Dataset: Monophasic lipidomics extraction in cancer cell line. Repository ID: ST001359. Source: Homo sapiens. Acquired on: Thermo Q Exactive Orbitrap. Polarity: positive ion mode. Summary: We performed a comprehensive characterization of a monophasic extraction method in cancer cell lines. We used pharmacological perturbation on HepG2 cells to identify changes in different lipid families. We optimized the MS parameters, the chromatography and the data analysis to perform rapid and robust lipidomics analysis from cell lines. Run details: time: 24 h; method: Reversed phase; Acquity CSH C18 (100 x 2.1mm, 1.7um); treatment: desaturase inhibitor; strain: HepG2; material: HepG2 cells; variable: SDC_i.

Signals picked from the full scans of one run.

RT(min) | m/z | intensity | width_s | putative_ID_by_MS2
10.40 | 946.719 | 2.4e7 | 5 | C52H99NO13 [M+H]+
10.42 | 816.647 | 6.7e7 | 8 | C46H90NO8P [M+H]+
10.42 | 968.700 | 7.4e6 | 5 |
10.43 | 787.670 | 3.9e8 | 5 |
10.43 | 551.504 | 4.0e7 | 5 | C35H67O4+
10.43 | 591.496 | 3.3e7 | 5 |
10.43 | 842.662 | 1.7e7 | 7 |
10.43 | 1160.003 | 1.2e7 | 5 |
10.43 | 809.650 | 1.2e7 | 5 |
10.45 | 586.541 | 1.1e8 | 5 |
10.45 | 313.274 | 2.2e7 | 5 |
10.45 | 1186.019 | 1.2e7 | 5 |
10.47 | 577.520 | 4.6e7 | 6 | C37H69O4+
10.48 | 612.557 | 2.0e8 | 6 | DG 34:1, C37H70O5 [M+NH4]+
10.48 | 826.676 | 1.6e7 | 6 | C48H92NO9+
10.48 | 848.658 | 9.8e6 | 5 | C48H91NNaO9+
10.49 | 617.511 | 5.3e7 | 6 |
10.49 | 339.289 | 1.1e7 | 7 | C21H39O3+
10.49 | 662.572 | 9.3e6 | 6 | C41H76NO5+
10.49 | 633.485 | 6.4e6 | 6 |
10.53 | 638.572 | 6.3e7 | 7 | DG 36:2, C39H72O5 [M+NH4]+
10.53 | 603.536 | 1.1e7 | 7 | C39H71O4+
10.54 | 643.527 | 2.2e7 | 6 |
10.63 | 827.701 | 1.5e7 | 5 |
10.64 | 620.598 | 1.0e7 | 4 |
10.67 | 594.583 | 4.2e7 | 6 |
10.67 | 576.572 | 1.5e7 | 5 |
10.67 | 681.687 | 1.4e7 | 6 |
10.68 | 815.701 | 4.2e7 | 5 |
10.68 | 810.683 | 1.2e7 | 5 | HexCer 42:2;O2, C48H91NO8 [M+H]+
10.68 | 801.685 | 8.9e6 | 5 |
10.73 | 784.668 | 3.9e7 | 5 | HexCer 40:1;O2, C46H89NO8 [M+H]+
10.73 | 789.685 | 2.8e7 | 5 |
10.73 | 806.649 | 1.4e7 | 5 |
10.74 | 646.614 | 1.2e7 | 4 | C42H79NO3 [M+H]+
10.77 | 827.701 | 9.8e6 | 5 |
10.78 | 620.599 | 1.7e7 | 5 |
10.83 | 801.686 | 6.4e7 | 5 |
10.93 | 622.615 | 6.5e6 | 4 |
10.96 | 596.599 | 2.1e7 | 5 | C38H78NO3+
11.00 | 786.684 | 7.6e6 | 4 | HexCer 40:0;O2, C46H91NO8 [M+H]+
11.04 | 634.615 | 1.1e7 | 5 | Cer 41:2;O2, C41H79NO3 [M+H]+
11.08 | 608.599 | 9.8e6 | 5 | Cer 39:1;O2, C39H77NO3 [M+H]+
11.11 | 798.684 | 8.3e6 | 5 | HexCer 41:1;O2, C47H91NO8 [M+H]+
11.22 | 815.701 | 1.4e8 | 5 |
11.23 | 579.535 | 2.8e7 | 5 | C37H71O4+
11.24 | 614.573 | 8.5e7 | 4 | DG 34:0, C37H72O5 [M+NH4]+
11.24 | 619.527 | 3.6e7 | 5 |
11.24 | 341.305 | 6.4e6 | 5 | C21H41O3+
11.24 | 313.274 | 6.1e6 | 5 |
11.25 | 640.588 | 3.5e7 | 5 | DG 36:1, C39H74O5 [M+NH4]+
11.25 | 605.552 | 8.0e6 | 6 |
11.26 | 666.604 | 6.7e6 | 5 | DG 38:2, C41H76O5 [M+NH4]+
11.28 | 645.543 | 1.3e7 | 6 |
11.29 | 828.693 | 7.1e6 | 5 |
11.41 | 648.630 | 6.6e7 | 4 |
11.41 | 630.619 | 1.9e7 | 4 | C42H80NO2+
11.41 | 735.734 | 1.6e7 | 5 |
11.41 | 749.750 | 7.9e6 | 4 |
11.41 | 670.611 | 7.3e6 | 4 |
11.46 | 622.614 | 6.7e7 | 5 | Cer 40:1;O2, C40H79NO3 [M+H]+
11.46 | 709.719 | 1.8e7 | 5 |
11.46 | 723.734 | 7.8e6 | 5 |
11.46 | 644.595 | 7.5e6 | 5 |
11.46 | 604.604 | 2.3e7 | 5 | C40H78NO2+
11.48 | 812.698 | 1.6e7 | 5 | HexCer 42:1;O2, C48H93NO8 [M+H]+
11.48 | 834.680 | 7.6e6 | 5 |
11.48 | 817.716 | 9.9e6 | 5 |
11.55 | 648.631 | 1.3e7 | 5 | C42H81NO3 [M+H]+
11.67 | 650.646 | 2.6e7 | 4 |
11.71 | 624.630 | 3.6e7 | 4 | Cer 40:0;O2, C40H81NO3 [M+H]+
11.81 | 636.630 | 2.6e7 | 4 | Cer 41:1;O2, C41H81NO3 [M+H]+
11.81 | 618.620 | 8.7e6 | 4 | C41H80NO2+
12.16 | 650.646 | 3.3e7 | 4 | Cer 42:1;O2, C42H83NO3 [M+H]+
12.16 | 632.635 | 1.0e7 | 4 |
12.16 | 737.750 | 7.1e6 | 4 |
12.20 | 367.336 | 8.0e6 | 5 |
12.40 | 652.662 | 1.1e7 | 5 | Cer 42:0;O2, C42H85NO3 [M+H]+
12.76 | 882.734 | 2.1e7 | 4 |
12.85 | 367.337 | 2.5e7 | 5 |
13.26 | 880.719 | 1.3e7 | 5 |
13.32 | 740.677 | 1.1e7 | 4 |
13.33 | 766.693 | 5.0e7 | 7 | TG 44:1, C47H88O6 [M+NH4]+
13.33 | 836.770 | 7.2e6 | 7 |
13.40 | 792.708 | 4.6e7 | 9 |
13.41 | 862.785 | 6.2e6 | 11 |
13.42 | 818.723 | 3.4e7 | 11 |
13.49 | 845.742 | 7.9e6 | 13 |
13.54 | 868.739 | 1.8e7 | 4 | TG 52:6, C55H94O6 [M+NH4]+
13.56 | 894.754 | 2.2e7 | 5 | TG 54:7, C57H96O6 [M+NH4]+
13.57 | 700.627 | 9.8e6 | 5 |
13.57 | 920.770 | 9.0e6 | 9 |
13.57 | 780.708 | 7.2e6 | 6 | TG 45:1, C48H90O6 [M+NH4]+
13.59 | 806.724 | 6.9e6 | 13 | TG 47:2, C50H92O6 [M+NH4]+
13.74 | 844.739 | 1.4e7 | 8 | TG 50:4, C53H94O6 [M+NH4]+
13.74 | 832.739 | 6.2e6 | 11 | TG 49:3, C52H94O6 [M+NH4]+
13.74 | 870.754 | 2.1e7 | 6 |
13.79 | 799.678 | 1.1e7 | 8 |
13.81 | 768.708 | 3.7e7 | 4 |
13.81 | 864.800 | 2.6e7 | 7 |
13.82 | 794.724 | 2.4e8 | 7 |
13.82 | 878.816 | 8.7e6 | 7 |
13.83 | 820.739 | 2.9e8 | 8 | TG 48:2, C51H94O6 [M+NH4]+
13.83 | 890.816 | 2.6e7 | 9 |
13.83 | 896.769 | 1.8e7 | 11 |
13.83 | 825.693 | 1.1e7 | 11 | C51H94O6 [M+Na]+
13.83 | 904.831 | 8.5e6 | 10 |
13.88 | 846.754 | 1.9e8 | 11 | TG 50:3, C53H96O6 [M+NH4]+
13.89 | 714.618 | 6.7e6 | 4 | CE 22:6, C49H76O2 [M+NH4]+
13.90 | 916.832 | 1.5e7 | 12 |
13.91 | 849.763 | 8.6e6 | 11 |
13.92 | 851.709 | 1.1e7 | 11 |
13.95 | 872.769 | 8.0e7 | 15 |
13.95 | 782.723 | 7.1e6 | 9 | TG 45:0, C48H92O6 [M+NH4]+
13.95 | 942.847 | 6.5e6 | 11 |
13.95 | 877.724 | 6.4e6 | 17 |
14.00 | 922.784 | 8.9e7 | 5 |
14.00 | 896.769 | 5.9e7 | 4 | TG 54:6, C57H98O6 [M+NH4]+
14.00 | 948.799 | 3.6e7 | 5 |
14.00 | 927.739 | 6.8e6 | 5 |
14.03 | 808.739 | 4.9e7 | 6 |
14.05 | 834.755 | 6.9e7 | 7 | TG 49:2, C52H96O6 [M+NH4]+
14.05 | 862.777 | 7.9e6 | 10 |
14.10 | 860.770 | 3.6e7 | 10 | TG 51:3, C54H98O6 [M+NH4]+
14.13 | 886.785 | 1.4e7 | 9 | TG 53:4, C56H100O6 [M+NH4]+
14.16 | 898.785 | 6.9e7 | 7 |
14.16 | 924.801 | 5.4e7 | 5 | TG 56:6, C59H102O6 [M+NH4]+
14.16 | 903.740 | 6.7e6 | 6 |
14.24 | 822.755 | 7.1e8 | 7 | TG 48:1, C51H96O6 [M+NH4]+
14.24 | 796.739 | 4.5e7 | 5 | TG 46:0, C49H94O6 [M+NH4]+
14.26 | 950.816 | 2.9e7 | 7 |
14.26 | 976.832 | 1.1e7 | 7 | C63H110NO6+
14.26 | 549.488 | 1.0e7 | 6 | C35H65O4+
14.27 | 848.770 | 1.3e9 | 7 | TG 50:2, C53H98O6 [M+NH4]+
14.27 | 918.847 | 6.5e7 | 8 |
14.27 | 892.831 | 3.8e7 | 8 |
14.27 | 874.785 | 8.9e8 | 7 |
14.27 | 944.863 | 3.8e7 | 8 |
14.27 | 827.710 | 8.3e6 | 11 |
14.27 | 577.519 | 7.5e6 | 7 |
14.27 | 575.503 | 7.2e6 | 7 |
14.29 | 900.800 | 2.7e8 | 8 |
14.29 | 853.725 | 2.1e7 | 11 | C53H98O6 [M+Na]+
14.29 | 912.799 | 7.7e6 | 9 | C58H106NO6+
14.29 | 887.787 | 7.6e6 | 5 |
14.34 | 369.351 | 7.4e7 | 5 | C27H45+
14.34 | 879.740 | 2.3e7 | 8 |
14.34 | 905.755 | 1.3e7 | 8 |
14.36 | 810.755 | 2.3e7 | 5 |
14.36 | 970.878 | 1.3e7 | 9 |
14.40 | 924.800 | 3.8e7 | 4 | TG 56:6, C59H102O6 [M+NH4]+
14.40 | 950.816 | 2.7e7 | 6 |
14.42 | 862.786 | 2.6e8 | 6 |
14.42 | 836.771 | 1.4e8 | 6 | TG 49:1, C52H98O6 [M+NH4]+
14.42 | 888.801 | 1.2e8 | 7 | TG 53:3, C56H102O6 [M+NH4]+
14.42 | 932.863 | 2.5e7 | 7 |
14.42 | 906.847 | 1.5e7 | 7 |
14.42 | 958.878 | 1.1e7 | 16 |
14.42 | 867.741 | 1.1e7 | 7 |
14.46 | 952.831 | 3.0e7 | 9 | TG 58:6, C61H106O6 [M+NH4]+
14.47 | 926.816 | 7.9e7 | 13 | TG 56:5, C59H104O6 [M+NH4]+
14.48 | 914.816 | 2.1e7 | 7 | TG 55:4, C58H104O6 [M+NH4]+
14.51 | 978.847 | 1.4e7 | 11 | TG 60:7, C63H108O6 [M+NH4]+
14.55 | 972.894 | 3.0e7 | 12 |
14.55 | 907.771 | 9.0e6 | 15 |
14.55 | 986.910 | 8.4e6 | 15 |
14.57 | 881.756 | 1.6e7 | 14 |
14.59 | 876.802 | 2.8e9 | 5 | TG 52:2, C55H102O6 [M+NH4]+
14.59 | 902.816 | 1.1e9 | 7 | TG 54:3, C57H104O6 [M+NH4]+
14.59 | 603.535 | 1.1e7 | 5 | C39H71O4+
14.61 | 850.787 | 1.2e9 | 6 |
14.61 | 824.771 | 3.8e7 | 4 |
14.61 | 577.519 | 2.6e7 | 6 | C37H69O4+
14.62 | 551.503 | 6.9e6 | 5 |
14.63 | 946.878 | 6.7e7 | 11 |
14.63 | 920.862 | 4.0e7 | 9 |
14.64 | 855.742 | 7.5e6 | 11 |
14.66 | 928.832 | 8.0e7 | 9 | TG 56:4, C59H106O6 [M+NH4]+
14.67 | 961.898 | 1.3e7 | 17 |
14.70 | 838.787 | 2.7e7 | 5 | TG 49:0, C52H100O6 [M+NH4]+
14.70 | 934.878 | 1.7e7 | 12 |
14.71 | 960.894 | 1.9e7 | 17 | C61H118NO6+
14.71 | 954.847 | 1.8e7 | 11 | TG 58:5, C61H108O6 [M+NH4]+
14.73 | 952.832 | 6.8e6 | 4 | TG 58:6, C61H106O6 [M+NH4]+
14.75 | 890.817 | 2.4e8 | 6 | TG 53:2, C56H104O6 [M+NH4]+
14.75 | 916.832 | 6.6e7 | 6 | TG 55:3, C58H106O6 [M+NH4]+
14.75 | 895.772 | 1.4e7 | 7 |
14.77 | 369.352 | 3.2e8 | 4 | C27H45+
14.77 | 864.802 | 1.5e8 | 8 | TG 51:1, C54H102O6 [M+NH4]+
14.77 | 668.634 | 4.1e7 | 4 | CE 18:1, C45H78O2 [M+NH4]+
14.77 | 1019.951 | 1.4e7 | 4 |
14.77 | 869.757 | 9.4e6 | 8 | C54H102NaO6+
14.78 | 980.863 | 9.3e6 | 9 | TG 60:6, C63H110O6 [M+NH4]+
14.86 | 935.803 | 7.0e6 | 4 |
14.88 | 909.787 | 2.0e7 | 9 |
14.89 | 930.847 | 1.8e8 | 7 |
14.89 | 1000.926 | 1.3e7 | 6 |
14.90 | 988.926 | 1.9e7 | 6 |
14.91 | 904.832 | 9.4e8 | 6 | TG 54:2, C57H106O6 [M+NH4]+
14.91 | 974.910 | 6.4e7 | 6 |
14.91 | 962.910 | 2.1e7 | 6 |
14.92 | 878.818 | 8.7e8 | 5 | TG 52:1, C55H104O6 [M+NH4]+
14.92 | 948.894 | 7.1e7 | 5 |
14.92 | 605.551 | 6.6e6 | 5 |
14.93 | 852.802 | 2.4e7 | 5 |
14.94 | 963.913 | 1.4e7 | 6 |
14.94 | 883.773 | 1.4e7 | 8 | C55H104O6 [M+Na]+
14.97 | 956.863 | 1.9e7 | 7 | TG 58:4, C61H110O6 [M+NH4]+
14.99 | 892.833 | 4.1e7 | 7 | TG 53:1, C56H106O6 [M+NH4]+
15.01 | 866.819 | 1.2e7 | 4 |
15.04 | 944.864 | 6.9e6 | 6 | C60H114NO6+
15.05 | 918.848 | 2.8e7 | 7 | TG 55:2, C58H108O6 [M+NH4]+
15.15 | 369.352 | 3.2e7 | 4 | C27H45+
15.18 | 958.879 | 3.4e7 | 5 |
15.19 | 932.864 | 1.1e8 | 4 | TG 56:2, C59H110O6 [M+NH4]+
15.19 | 937.819 | 1.1e7 | 5 |
15.19 | 1002.942 | 1.0e7 | 5 |
15.21 | 906.850 | 1.4e8 | 4 | TG 54:1, C57H108O6 [M+NH4]+
15.21 | 976.926 | 1.3e7 | 4 |
15.21 | 911.804 | 1.3e7 | 5 |
15.22 | 880.834 | 6.7e6 | 4 | TG 52:0, C55H106O6 [M+NH4]+
15.43 | 986.913 | 6.4e6 | 4 | TG 60:3, C63H116O6 [M+NH4]+
15.44 | 960.897 | 1.0e7 | 5 | C61H118NO6+
15.47 | 934.882 | 6.2e6 | 4 |
17.08 | 279.160 | 2.3e7 | 181 | C16H23O4+
18.33 | 382.866 | 6.2e6 | 26 |
